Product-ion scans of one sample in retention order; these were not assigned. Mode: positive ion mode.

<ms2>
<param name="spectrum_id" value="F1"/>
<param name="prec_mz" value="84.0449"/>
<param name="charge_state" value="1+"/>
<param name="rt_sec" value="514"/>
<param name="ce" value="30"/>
<mz_values>55.0552 56.0503 71.9525 84.0454</mz_values>
<intensity_values>5 19 1 100</intensity_values>
</ms2>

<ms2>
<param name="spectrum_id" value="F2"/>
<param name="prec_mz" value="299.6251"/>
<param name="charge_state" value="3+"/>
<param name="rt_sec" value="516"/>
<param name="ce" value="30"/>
<mz_values>70.3110 89.0605 133.0865 140.1440 141.1473 179.1057 237.1495 265.1454 272.8564 323.3047 367.3291 379.3691 506.4682 507.4717 618.5955 619.5963 645.6057</mz_values>
<intensity_values>6 4 5 100 9 9 10 5 5 9 4 4 33 9 10 4 6</intensity_values>
</ms2>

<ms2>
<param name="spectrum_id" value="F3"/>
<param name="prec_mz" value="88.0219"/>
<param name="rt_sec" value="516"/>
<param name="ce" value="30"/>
<mz_values>69.0707 70.0662 72.9987</mz_values>
<intensity_values>9 100 9</intensity_values>
</ms2>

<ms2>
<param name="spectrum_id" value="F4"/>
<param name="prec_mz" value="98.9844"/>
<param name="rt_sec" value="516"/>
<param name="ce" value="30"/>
<mz_values>54.0347 55.0551 56.0502 70.0657 71.0499 81.0707 82.0297 83.0862 86.0735 98.9845</mz_values>
<intensity_values>1 1 1 1 2 1 1 1 1 100</intensity_values>
</ms2>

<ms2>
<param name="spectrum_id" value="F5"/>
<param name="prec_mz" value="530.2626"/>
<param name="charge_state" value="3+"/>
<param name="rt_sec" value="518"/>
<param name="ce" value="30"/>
<mz_values>120.0804 129.1024 131.0810 136.0765 159.0757 177.0869 193.0958 287.1509 304.1776 347.1350 375.2471 483.2438 513.7548 542.2686 550.3217 559.7719 560.2747 560.7656 568.7852 599.2801 613.8008 618.7925 619.2892 627.3030 627.7921 628.2977 628.7958 636.3098 636.8059 637.3159 641.7952 665.3400 666.3495 682.3761 692.8589 908.4562</mz_values>
<intensity_values>25 14 12 80 21 100 12 25 18 9 8 9 10 9 17 13 11 8 13 10 9 14 10 8 66 34 9 36 26 10 13 54 20 17 9 18</intensity_values>
</ms2>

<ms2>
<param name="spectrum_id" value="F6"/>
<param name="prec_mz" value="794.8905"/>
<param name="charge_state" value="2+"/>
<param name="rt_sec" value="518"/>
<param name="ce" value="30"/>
<mz_values>120.0806 136.0753 177.0870 193.0983 201.1225 249.1586 287.1502 304.1777 550.3218 559.7844 568.7852 599.2939 618.7925 627.3030 627.7951 628.2993 632.7927 636.3093 636.8107 637.3159 641.3020 641.8051 642.3044 665.3361 666.3495 682.3761 684.3414 692.8589 693.3608 908.4598 909.4698 1136.5461 1271.6074 1272.6401 1299.6299 1300.6080</mz_values>
<intensity_values>21 56 27 15 18 12 34 28 23 13 16 14 17 20 79 60 12 100 49 18 15 24 13 84 21 16 15 14 16 31 16 13 20 13 11 15</intensity_values>
</ms2>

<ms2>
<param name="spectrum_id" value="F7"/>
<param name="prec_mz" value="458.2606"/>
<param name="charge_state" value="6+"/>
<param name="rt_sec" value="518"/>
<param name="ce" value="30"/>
<mz_values>200.1387 215.1383 218.1505 253.1675 270.1913 383.2816 466.2737 466.5221 466.7707 484.3236 494.7915 512.3212 530.6381 530.9744 572.9896 573.3279 613.3682 614.3635 621.3552 622.0315 622.3553 641.3608 673.3871 687.3908 695.8970 696.4009 696.8893 722.4165 742.4170 759.9308 760.4277 770.4045 771.4042 795.4637 795.9533 796.4647</mz_values>
<intensity_values>22 26 24 100 75 28 40 41 35 26 22 73 37 26 26 24 22 25 36 26 34 77 23 44 57 41 23 32 31 23 22 56 30 38 28 29</intensity_values>
</ms2>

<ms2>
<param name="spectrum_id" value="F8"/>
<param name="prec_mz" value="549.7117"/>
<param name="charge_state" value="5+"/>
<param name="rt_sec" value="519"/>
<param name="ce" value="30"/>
<mz_values>253.1672 512.3204 549.7196 573.3307 573.6673 616.0132 621.3528 621.6887 622.0268 622.3544 622.8562 625.6068 625.8541 632.6114 641.3608 642.3681 650.3613 650.8649 654.8677 659.0520 659.3926 687.3885 695.8923 696.3957 731.4119 742.4141 743.4156 759.9297 760.4450 770.4065 771.4019 786.9572 795.4606 795.9498 796.4611 859.4973</mz_values>
<intensity_values>13 26 14 15 15 12 58 35 23 14 13 14 14 11 56 20 11 11 13 11 14 14 35 25 17 31 12 20 18 100 32 11 54 31 20 12</intensity_values>
</ms2>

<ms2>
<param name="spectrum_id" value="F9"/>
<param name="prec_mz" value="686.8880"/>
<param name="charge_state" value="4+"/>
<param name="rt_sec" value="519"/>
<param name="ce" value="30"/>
<mz_values>622.3538 641.3630 654.8665 655.1210 655.3569 655.6144 659.3879 682.6313 682.8834 683.1367 686.8945 695.8948 696.3987 731.4139 731.9188 742.4175 759.9274 760.4481 760.9446 770.4088 771.4055 787.4374 795.4630 795.9529 796.4647 859.5007 859.9979 867.4861 883.4816 903.0308 931.5320 932.0436 932.5375 940.5227 999.5463 1027.5444</mz_values>
<intensity_values>15 33 29 52 28 14 26 29 44 27 100 35 31 23 16 19 31 32 17 85 33 14 90 74 33 20 16 20 19 16 45 43 22 27 15 27</intensity_values>
</ms2>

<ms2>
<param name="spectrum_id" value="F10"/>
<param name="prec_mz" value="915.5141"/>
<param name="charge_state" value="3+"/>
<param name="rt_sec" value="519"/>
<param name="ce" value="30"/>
<mz_values>253.1676 270.1913 428.2848 512.3217 767.7593 773.0934 773.4401 843.4734 861.4843 867.1478 867.4792 867.8256 872.8159 873.1570 873.4754 873.8162 901.8438 903.8507 904.1600 904.5211 909.5214 909.8587 910.1704 910.5054 910.8453 911.1819 915.5084 988.5764 1053.0970 1117.1021 1117.6366 1174.1202 1182.1360 1238.1759 1238.6691 1239.1545</mz_values>
<intensity_values>9 4 3 4 4 3 3 3 4 5 7 6 33 43 33 15 4 3 3 4 4 18 34 20 13 5 100 4 4 3 5 3 3 4 5 5</intensity_values>
</ms2>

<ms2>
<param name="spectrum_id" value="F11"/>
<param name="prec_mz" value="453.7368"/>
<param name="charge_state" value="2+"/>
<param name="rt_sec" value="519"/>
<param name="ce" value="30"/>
<mz_values>69.7550 86.0970 87.1005 90.0555 203.1395 330.1604 591.2524 592.2640 704.3365 705.3409 789.4341</mz_values>
<intensity_values>15 100 6 22 7 5 88 22 19 5 5</intensity_values>
</ms2>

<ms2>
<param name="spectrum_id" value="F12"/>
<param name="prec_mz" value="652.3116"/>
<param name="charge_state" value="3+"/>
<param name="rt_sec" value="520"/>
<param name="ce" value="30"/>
<mz_values>159.0588 171.1131 187.0546 199.1088 205.0643 226.1184 239.1492 240.1344 244.1294 261.1574 266.1267 275.1232 286.1245 296.1198 314.1355 372.1911 385.2104 389.2139 413.2022 526.2714 528.2349 661.3368 663.3415 727.3589 778.3806 810.4175 814.4146 826.4048 826.9008 864.4420 979.4719 996.4952 997.4805 1124.5764 1126.5463 1263.6029</mz_values>
<intensity_values>88 73 61 30 53 30 40 53 32 54 59 44 57 28 100 35 45 32 27 59 42 33 42 24 31 45 24 40 42 23 22 34 30 28 40 30</intensity_values>
</ms2>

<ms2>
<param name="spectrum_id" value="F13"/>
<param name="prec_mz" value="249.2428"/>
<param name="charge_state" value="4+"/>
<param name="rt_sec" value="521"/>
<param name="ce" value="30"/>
<mz_values>69.8575 140.1440 141.1472 161.0966 302.2791 358.3427 358.8461 464.4182 465.4284 490.4364 576.5463 577.5446 602.5634 603.5607</mz_values>
<intensity_values>8 100 8 5 11 18 8 24 6 5 14 7 4 5</intensity_values>
</ms2>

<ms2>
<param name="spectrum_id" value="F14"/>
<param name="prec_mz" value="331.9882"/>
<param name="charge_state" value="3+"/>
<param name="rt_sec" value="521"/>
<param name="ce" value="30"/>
<mz_values>86.0970 98.9846 140.1440 141.1470 169.0870 219.1345 371.8509 372.3488 427.9156 428.4112 603.5488 604.5612 715.6724 716.6906 741.6952 742.6886</mz_values>
<intensity_values>6 5 100 9 5 6 12 5 14 7 18 7 19 9 4 5</intensity_values>
</ms2>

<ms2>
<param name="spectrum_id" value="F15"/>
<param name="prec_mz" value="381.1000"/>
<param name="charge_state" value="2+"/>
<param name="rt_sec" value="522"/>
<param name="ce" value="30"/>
<mz_values>114.0379 130.0507 160.0429 161.0469 176.0714 177.0326 217.0632 220.0423 231.0441 235.0223 295.0720 298.0527</mz_values>
<intensity_values>17 10 100 6 10 13 14 7 18 8 5 25</intensity_values>
</ms2>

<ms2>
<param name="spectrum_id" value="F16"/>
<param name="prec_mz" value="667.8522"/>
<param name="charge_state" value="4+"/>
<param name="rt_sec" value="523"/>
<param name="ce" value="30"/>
<mz_values>217.0818 232.1114 235.0937 240.1343 331.1240 431.2084 455.2432 473.2553 483.7681 484.2629 507.7770 520.5361 520.7953 540.3097 543.3120 543.8168 557.3054 622.3553 693.7072 694.0538 694.3835 700.3922 829.4324 839.4686 839.9763 944.5017 955.0229 955.5270 966.5122 967.5111 968.5165 1040.5693 1113.6049 1122.6116 1151.6306 1207.6769</mz_values>
<intensity_values>31 58 100 18 15 16 15 21 38 36 24 32 24 17 30 17 24 15 52 50 36 26 20 23 16 15 22 39 81 56 19 22 22 36 16 26</intensity_values>
</ms2>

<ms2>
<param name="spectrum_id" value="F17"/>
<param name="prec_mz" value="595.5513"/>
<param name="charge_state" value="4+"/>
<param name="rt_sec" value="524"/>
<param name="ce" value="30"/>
<mz_values>251.1058 486.2399 518.2796 519.2769 535.3060 554.2732 554.7641 562.7853 563.2802 568.2708 568.7722 576.7808 577.2804 610.8117 619.8303 624.8070 628.3474 631.6641 631.9933 632.3249 668.0165 668.3442 677.3468 677.6835 678.0182 737.3967 756.4262 761.4033 765.4043 766.4095 864.4660 946.9844 947.4821 956.5083 1016.0211 1114.5924</mz_values>
<intensity_values>42 32 100 27 35 60 70 74 55 67 48 43 29 30 29 30 33 83 64 35 35 45 72 51 38 43 36 50 49 30 26 47 52 26 31 33</intensity_values>
</ms2>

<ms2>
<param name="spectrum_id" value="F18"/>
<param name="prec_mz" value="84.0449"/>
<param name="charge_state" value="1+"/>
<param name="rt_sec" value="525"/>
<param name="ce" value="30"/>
<mz_values>55.0552 56.0503 84.0454</mz_values>
<intensity_values>8 19 100</intensity_values>
</ms2>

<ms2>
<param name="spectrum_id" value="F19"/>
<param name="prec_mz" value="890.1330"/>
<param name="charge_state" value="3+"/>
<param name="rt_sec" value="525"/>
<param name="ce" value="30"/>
<mz_values>202.0836 217.0818 232.1107 235.0940 240.1343 388.1455 455.2432 473.2531 483.7680 507.7770 530.2733 543.3120 601.3166 693.7071 694.0538 700.3745 829.4323 839.4685 966.5112 967.5223 1040.0601 1040.5714 1041.0789 1096.6019 1113.6047 1122.6115 1123.6111 1132.6312 1133.1014 1161.1410 1321.7260 1538.7667 1539.7405 1555.7999 1556.7803 1557.7762</mz_values>
<intensity_values>18 27 100 71 22 16 22 42 20 23 36 25 21 18 22 17 16 17 55 36 24 38 21 24 21 17 21 18 17 17 20 19 24 69 64 23</intensity_values>
</ms2>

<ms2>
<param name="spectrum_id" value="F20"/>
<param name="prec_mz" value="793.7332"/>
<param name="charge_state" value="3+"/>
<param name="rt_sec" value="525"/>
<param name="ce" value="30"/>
<mz_values>347.1350 403.2447 486.7386 487.2380 518.2777 519.2769 535.3060 554.2596 554.7686 562.7856 563.2764 567.7700 568.2676 576.7808 610.8116 611.3130 619.3158 677.3489 756.4253 761.4048 762.4006 885.4679 947.4821 956.5043 957.5191 972.4736 989.4911 1016.0210 1027.5464 1028.5449 1114.5559 1115.5771 1116.5613 1152.5577 1227.6617 1228.6398</mz_values>
<intensity_values>14 14 10 12 55 15 11 61 16 54 32 12 25 11 11 12 22 10 26 27 11 20 16 34 17 10 10 17 34 12 100 52 26 11 33 22</intensity_values>
</ms2>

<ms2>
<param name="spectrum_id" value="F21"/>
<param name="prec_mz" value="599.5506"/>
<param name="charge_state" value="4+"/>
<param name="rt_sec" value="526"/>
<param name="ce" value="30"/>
<mz_values>166.0870 203.1037 267.1011 372.1978 372.6955 409.7113 518.2807 519.2769 535.3060 545.2631 554.2631 554.7686 562.7861 563.2802 567.7701 568.2708 568.7722 576.7808 619.3184 619.8156 628.3474 631.6619 631.9933 668.3442 677.3490 677.6835 689.3951 712.3572 762.4006 765.4043 772.4213 818.4192 836.4777 972.4736 1066.5796 1130.5735</mz_values>
<intensity_values>25 23 23 39 22 33 100 28 52 23 74 25 39 48 34 44 26 24 31 23 27 24 27 22 32 32 29 24 22 35 24 24 36 21 36 21</intensity_values>
</ms2>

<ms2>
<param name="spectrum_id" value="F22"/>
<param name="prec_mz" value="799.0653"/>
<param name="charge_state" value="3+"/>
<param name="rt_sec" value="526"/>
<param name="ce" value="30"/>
<mz_values>486.2399 518.2768 519.2769 545.2631 554.2704 554.7686 562.7844 563.2805 567.7700 568.2708 576.7808 611.3131 619.3183 619.8156 659.3250 708.4244 761.4036 772.4213 837.4652 901.4589 908.5079 909.4957 933.4768 972.4998 973.4811 979.5299 1043.5364 1066.5806 1067.5621 1124.5763 1130.5760 1131.5762 1132.5591 1152.5579 1179.6346 1243.6489</mz_values>
<intensity_values>16 62 26 21 88 40 82 65 22 38 23 25 29 17 17 24 47 17 20 17 34 22 17 48 18 33 30 100 53 20 72 45 19 16 29 25</intensity_values>
</ms2>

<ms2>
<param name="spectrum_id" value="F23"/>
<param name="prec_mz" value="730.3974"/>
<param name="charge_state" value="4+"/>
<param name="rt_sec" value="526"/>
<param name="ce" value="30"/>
<mz_values>213.1591 813.0934 813.4241 813.7535 864.4418 869.7948 870.1285 870.4516 870.7922 902.8208 903.1528 903.4875 903.8251 903.9797 904.4715 904.9859 968.0210 968.5142 969.0314 1024.5453 1025.0414 1088.5867 1089.5752 1117.0922 1117.5889 1118.1006 1118.5911 1167.6342 1168.1169 1168.6090 1219.1428 1219.6232 1220.1190 1220.6373 1304.6655 1305.2020</mz_values>
<intensity_values>100 24 44 27 21 65 60 61 23 22 60 50 30 43 50 28 72 77 40 49 47 22 24 50 59 50 23 43 59 41 55 80 44 24 22 27</intensity_values>
</ms2>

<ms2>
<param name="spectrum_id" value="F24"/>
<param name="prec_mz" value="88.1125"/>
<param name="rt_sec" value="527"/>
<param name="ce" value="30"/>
<mz_values>56.0503 69.0708 70.0662 72.9988</mz_values>
<intensity_values>5 5 100 11</intensity_values>
</ms2>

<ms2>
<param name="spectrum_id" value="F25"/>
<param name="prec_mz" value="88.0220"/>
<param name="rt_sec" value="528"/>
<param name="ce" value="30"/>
<mz_values>69.0707 70.0662 72.9987</mz_values>
<intensity_values>10 100 10</intensity_values>
</ms2>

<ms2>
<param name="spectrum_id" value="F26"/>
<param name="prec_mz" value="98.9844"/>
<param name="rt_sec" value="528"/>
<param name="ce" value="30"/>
<mz_values>55.0551 70.0662 71.0499 83.0862 98.9845</mz_values>
<intensity_values>1 1 1 1 100</intensity_values>
</ms2>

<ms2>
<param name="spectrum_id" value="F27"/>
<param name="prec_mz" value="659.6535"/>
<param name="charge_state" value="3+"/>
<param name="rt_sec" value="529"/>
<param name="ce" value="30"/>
<mz_values>136.0762 184.1078 209.0917 226.1183 227.1019 244.1294 251.1058 344.1184 359.1536 462.1651 587.2476 643.3400 733.2928 745.8633 746.3659 750.3010 751.3024 756.4238 757.4138 765.4044 800.4031 814.3913 814.8853 815.4075 878.4958 885.4719 886.4771 956.5034 957.4979 1027.5386 1028.5450 1114.5542 1115.5793 1116.5714 1227.6595 1228.6449</mz_values>
<intensity_values>55 16 29 47 15 21 19 17 26 27 16 14 22 20 14 41 16 39 19 17 32 44 31 16 17 37 15 46 28 37 15 100 66 18 28 16</intensity_values>
</ms2>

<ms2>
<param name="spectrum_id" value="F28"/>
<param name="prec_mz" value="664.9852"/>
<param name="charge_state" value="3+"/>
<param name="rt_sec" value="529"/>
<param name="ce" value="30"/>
<mz_values>166.0850 172.0725 184.1078 193.0983 209.0920 226.1187 244.1294 249.0914 267.1011 341.1469 344.1184 359.1548 361.6597 462.1661 490.1583 507.1807 587.2477 659.3251 708.4245 733.2928 750.3015 772.4214 814.3926 837.4653 901.4579 908.5057 909.4957 972.5024 973.5099 979.5300 1043.5365 1066.5808 1067.5714 1130.5669 1131.5837 1179.6348</mz_values>
<intensity_values>17 17 21 20 61 100 29 31 39 20 28 39 32 37 20 17 18 20 22 25 44 31 23 30 44 46 27 39 22 30 21 78 40 85 38 21</intensity_values>
</ms2>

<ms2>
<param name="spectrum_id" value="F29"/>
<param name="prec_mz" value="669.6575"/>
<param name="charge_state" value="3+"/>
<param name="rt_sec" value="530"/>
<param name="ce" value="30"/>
<mz_values>147.7749 184.1078 209.0915 226.1184 227.1214 278.2662 298.7469 338.1841 344.1184 359.1548 462.1567 483.2639 507.1808 555.7242 750.3269 807.4716 819.5975 878.4958 909.4958 965.5219 966.5186 1022.5955 1023.5886 1025.5793 1048.4778 1066.5797 1078.6069 1180.6730</mz_values>
<intensity_values>30 41 79 100 33 30 32 37 39 52 48 40 39 45 39 53 41 39 50 83 44 100 50 38 38 75 46 43</intensity_values>
</ms2>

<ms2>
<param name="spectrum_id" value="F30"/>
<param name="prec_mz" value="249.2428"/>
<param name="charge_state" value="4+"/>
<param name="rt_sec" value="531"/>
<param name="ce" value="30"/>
<mz_values>71.3159 140.1439 141.1472 161.0966 302.2795 358.3432 358.8449 464.4186 465.4156 490.4364 576.5462 577.5438 602.5634 603.5603</mz_values>
<intensity_values>4 100 9 7 14 15 10 19 7 6 15 5 5 7</intensity_values>
</ms2>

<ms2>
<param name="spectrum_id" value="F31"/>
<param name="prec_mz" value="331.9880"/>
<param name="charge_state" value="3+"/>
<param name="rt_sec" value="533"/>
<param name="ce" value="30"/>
<mz_values>86.0970 98.9846 140.1440 141.1473 169.0871 173.1285 201.1223 219.1347 371.8516 372.3484 427.9152 428.4124 464.4181 471.2584 603.5485 604.5621 715.6740 716.6913 741.6937 742.6892</mz_values>
<intensity_values>26 7 100 10 4 7 7 10 12 5 12 6 4 5 18 7 21 8 5 5</intensity_values>
</ms2>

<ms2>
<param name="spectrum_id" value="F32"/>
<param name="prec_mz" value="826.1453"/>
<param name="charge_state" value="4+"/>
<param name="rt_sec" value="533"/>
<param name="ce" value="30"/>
<mz_values>234.1226 242.1480 246.0763 263.1013 266.1266 270.1830 280.1296 283.1413 288.1364 325.1873 396.2184 493.2502 511.2566 564.3213 592.3282 663.3575 664.3634 762.4204 778.3392 876.7448 890.4958 902.4350 902.8980 941.4531 952.4528 1002.4587 1019.5316 1020.5513 1038.5029 1089.9846 1124.0398 1158.5184 1166.5259 1167.0173 1181.0190 1236.6073</mz_values>
<intensity_values>25 32 100 95 40 27 100 28 23 47 35 28 28 36 38 62 24 60 31 30 32 27 24 25 26 26 29 24 24 37 23 31 38 29 29 23</intensity_values>
</ms2>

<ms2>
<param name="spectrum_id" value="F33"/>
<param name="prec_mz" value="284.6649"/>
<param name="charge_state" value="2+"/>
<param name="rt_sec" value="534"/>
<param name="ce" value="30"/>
<mz_values>72.0817 120.0812 121.0847 140.1440 166.0869 287.1509 288.1549 304.1777 375.2527 421.2534 422.2547</mz_values>
<intensity_values>26 100 6 5 14 33 4 23 4 25 5</intensity_values>
</ms2>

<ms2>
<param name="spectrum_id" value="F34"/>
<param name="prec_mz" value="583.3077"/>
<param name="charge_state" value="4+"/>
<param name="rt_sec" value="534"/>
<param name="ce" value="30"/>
<mz_values>171.1134 175.0896 228.1348 242.1516 299.1740 313.2251 358.7095 359.2129 615.3613 619.3622 661.2399 699.3912 716.4102 717.4116 718.4185 807.4497 807.9504 815.4724 816.4906 858.9480 859.4496 886.5223 887.5034 894.4661 894.9738 905.3735 943.3740 960.5049 996.0179 1014.6030 1015.6218 1090.4628 1127.6946 1203.5408 1204.5385 1361.7622</mz_values>
<intensity_values>14 5 30 5 11 4 12 4 5 7 4 7 100 30 7 5 4 15 6 5 5 26 15 9 5 5 4 8 7 11 6 6 4 10 6 4</intensity_values>
</ms2>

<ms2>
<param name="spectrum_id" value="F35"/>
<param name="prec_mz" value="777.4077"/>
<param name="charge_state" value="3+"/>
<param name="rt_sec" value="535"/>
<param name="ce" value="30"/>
<mz_values>171.1134 228.1343 271.1755 299.1742 313.2242 358.7068 615.3613 699.3752 716.4099 717.4113 718.4184 815.4711 816.4833 858.9366 859.4511 886.5233 887.5002 894.4653 894.9692 895.4818 959.9915 960.5031 960.9858 995.5093 996.0151 996.5193 1014.6077 1015.6084 1109.0718 1110.0536 1127.6874 1203.5396 1204.5309 1316.6362 1361.8094 1362.8024</mz_values>
<intensity_values>13 44 6 20 19 7 6 7 100 32 6 20 11 9 8 38 14 13 16 6 14 14 7 15 14 10 19 11 5 7 11 12 7 5 10 9</intensity_values>
</ms2>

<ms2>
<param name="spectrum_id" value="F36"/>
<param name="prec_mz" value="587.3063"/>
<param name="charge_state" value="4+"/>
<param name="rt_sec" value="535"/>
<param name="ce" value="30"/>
<mz_values>171.1140 228.1346 242.1874 299.1734 358.7076 597.3506 615.3613 619.3475 699.3736 709.8394 716.4112 717.4122 718.4185 815.4694 816.4906 886.5038 887.5058 894.4661 894.9738 935.9976 971.4964 1014.6136 1106.4493 1155.4952 1219.5461 1220.5161</mz_values>
<intensity_values>11 22 4 4 12 4 8 7 6 5 100 36 5 13 5 23 10 4 5 5 6 11 6 4 9 5</intensity_values>
</ms2>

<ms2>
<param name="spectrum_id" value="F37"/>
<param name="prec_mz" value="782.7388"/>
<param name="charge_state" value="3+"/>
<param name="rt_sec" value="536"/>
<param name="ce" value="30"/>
<mz_values>171.1132 228.1348 299.1734 313.2255 358.7097 615.3613 619.3475 699.3912 716.4109 717.4140 718.4185 815.4708 816.4906 886.5217 887.5268 894.4661 894.9738 935.9975 971.4964 972.0135 1003.9959 1014.6024 1015.6218 1085.5613 1127.6946 1219.5419 1220.5565 1332.5939</mz_values>
<intensity_values>7 32 8 11 5 7 5 7 100 30 7 19 7 33 15 7 5 8 7 8 4 11 9 4 5 10 4 5</intensity_values>
</ms2>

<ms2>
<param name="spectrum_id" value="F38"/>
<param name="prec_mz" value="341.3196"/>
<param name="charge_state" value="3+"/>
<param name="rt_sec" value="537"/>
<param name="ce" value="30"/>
<mz_values>140.1438 141.1470 385.8495 386.3459 441.9091 442.4117 492.4099 631.5438 632.5513 657.5625 743.6694 744.6671 770.6938</mz_values>
<intensity_values>100 5 17 7 9 5 7 27 10 5 17 10 7</intensity_values>
</ms2>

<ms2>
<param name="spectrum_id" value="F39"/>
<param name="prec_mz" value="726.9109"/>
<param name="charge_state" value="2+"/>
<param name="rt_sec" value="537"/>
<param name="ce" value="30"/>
<mz_values>129.1023 186.1239 187.1078 215.1019 283.1422 301.1116 314.1314 330.1324 401.1639 543.3601 622.3996 726.9126 736.4672 753.4996 754.5024 755.4998 881.5910 938.6272 939.6204 1052.6655 1221.6899 1238.7139</mz_values>
<intensity_values>23 8 35 17 11 5 4 24 6 6 5 6 4 100 32 6 5 16 7 10 4 8</intensity_values>
</ms2>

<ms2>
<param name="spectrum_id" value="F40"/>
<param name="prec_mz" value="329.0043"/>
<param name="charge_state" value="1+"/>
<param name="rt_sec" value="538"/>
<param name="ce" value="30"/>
<mz_values>98.9845 174.9931</mz_values>
<intensity_values>100 11</intensity_values>
</ms2>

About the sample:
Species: Homo sapiens
MS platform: Agilent 6545 QTOF
Run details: genotype: KDM2B knockdown (shKDM2B); strain: MDA-MB-231; material: breast cancer cells; extract: 80% methanol; chromatography: Reversed phase; Agilent InfityLab Poroshell 120 SB-C18 (100 x 2.1mm, 2.7um)
Data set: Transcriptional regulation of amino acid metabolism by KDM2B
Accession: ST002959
